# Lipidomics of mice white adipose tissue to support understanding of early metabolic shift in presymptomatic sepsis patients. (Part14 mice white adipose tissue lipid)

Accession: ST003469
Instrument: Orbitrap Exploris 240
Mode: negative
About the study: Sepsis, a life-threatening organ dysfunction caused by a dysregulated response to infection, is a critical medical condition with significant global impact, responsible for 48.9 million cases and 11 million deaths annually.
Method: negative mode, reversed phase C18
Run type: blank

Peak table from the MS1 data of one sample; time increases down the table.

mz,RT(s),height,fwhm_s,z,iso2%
452.003,1145,2.3e4,6,-,-
359.973,1146,3.7e4,25,-,-
433.128,1146,2.6e4,16,-,-
805.195,1146,2.5e4,7,-,-
369.127,1147,3.9e4,39,-,-
416.846,1147,3.4e4,49,-,-
250.982,1147,3.1e4,23,-,-
666.842,1147,2.6e4,8,-,-
626.548,1147,2.6e4,6,-,-
453.941,1147,2.4e4,7,-,-
547.184,1147,2.6e4,9,-,-
297.908,1147,2.5e4,30,-,-
410.162,1148,4.1e4,62,-,-
248.922,1148,3.0e4,23,-,-
485.887,1148,2.9e4,13,-,-
543.162,1148,2.8e4,13,-,-
394.175,1148,2.7e4,16,-,-
728.828,1148,2.6e4,14,-,-
225.025,1148,2.5e4,8,-,-
608.193,1149,3.9e4,22,-,-
427.862,1149,2.5e4,19,-,-
253.965,1149,3.1e4,32,-,-
350.955,1149,3.0e4,57,-,-
380.159,1149,2.9e4,7,-,-
576.175,1149,2.8e4,14,-,-
239.067,1149,2.7e4,197,-,-
363.869,1149,2.5e4,13,-,-
708.825,1150,2.9e4,22,-,-
327.180,1150,2.8e4,17,-,-
385.953,1150,2.6e4,5,-,-
254.101,1151,2.4e4,19,-,-
453.867,1151,2.3e4,14,-,-
804.197,1151,3.5e4,19,-,-
219.863,1151,2.4e4,5,-,-
534.156,1152,3.4e4,39,-,-
614.225,1152,2.4e4,12,-,-
515.113,1152,2.4e4,7,-,-
359.875,1153,3.1e4,52,-,-
408.887,1153,3.1e4,30,-,-
341.109,1153,2.6e4,18,-,-
667.857,1153,2.5e4,3,-,-
692.790,1153,3.2e4,21,-,-
475.886,1153,2.6e4,47,-,-
552.822,1154,3.7e4,25,-,-
508.877,1154,2.8e4,9,-,-
558.811,1154,2.3e4,35,-,-
447.143,1155,4.9e4,140,-,-
331.979,1155,2.6e4,18,-,-
255.822,1155,2.5e4,5,-,-
339.915,1155,4.9e4,20,-,-
731.177,1155,3.2e4,54,-,-
466.161,1155,2.7e4,26,-,-
587.827,1155,2.5e4,15,-,-
745.138,1156,3.2e4,37,-,-
640.837,1156,2.8e4,4,-,-
230.843,1156,2.8e4,35,-,-
387.097,1156,2.4e4,15,-,-
854.830,1156,2.3e4,5,-,-
879.215,1156,2.3e4,7,-,-
569.846,1157,3.6e4,6,-,-
227.931,1157,3.3e4,53,-,-
655.159,1157,3.1e4,29,-,-
705.823,1157,3.0e4,12,-,-
342.008,1157,2.6e4,4,-,-
492.821,1157,2.4e4,10,-,-
666.060,1158,2.9e4,26,-,-
567.831,1158,2.4e4,10,-,-
584.206,1158,2.3e4,33,-,-
720.791,1159,3.3e4,36,-,-
385.953,1159,2.5e4,5,-,-
637.833,1159,2.4e4,11,-,-
359.875,1159,3.2e4,59,-,-
757.835,1159,2.9e4,10,-,-
795.799,1160,3.0e4,6,-,-
383.189,1160,2.6e4,9,-,-
209.080,1160,4.8e4,65,-,-
592.853,1160,3.2e4,24,-,-
808.833,1161,3.0e4,18,-,-
462.879,1161,3.0e4,9,-,-
320.904,1161,2.4e4,47,-,-
365.140,1162,4.6e4,81,-,-
226.978,1162,3.0e4,10,-,-
485.911,1162,2.8e4,80,-,-
417.925,1162,2.6e4,48,-,-
311.944,1162,2.6e4,20,-,-
254.917,1162,2.4e4,15,-,-
706.811,1162,2.4e4,9,-,-
218.817,1162,2.3e4,5,-,-
323.997,1162,4.7e4,54,-,-
526.218,1162,3.0e4,6,-,-
216.937,1162,2.8e4,57,-,-
381.958,1162,2.7e4,17,-,-
644.851,1162,2.3e4,5,-,-
581.526,1163,4.4e4,61,-,-
385.879,1163,3.0e4,13,-,-
598.854,1163,2.8e4,17,-,-
475.858,1163,2.7e4,11,-,-
530.867,1163,2.4e4,10,-,-
860.848,1163,2.3e4,5,-,-
309.174,1164,4.1e4,24,-,-
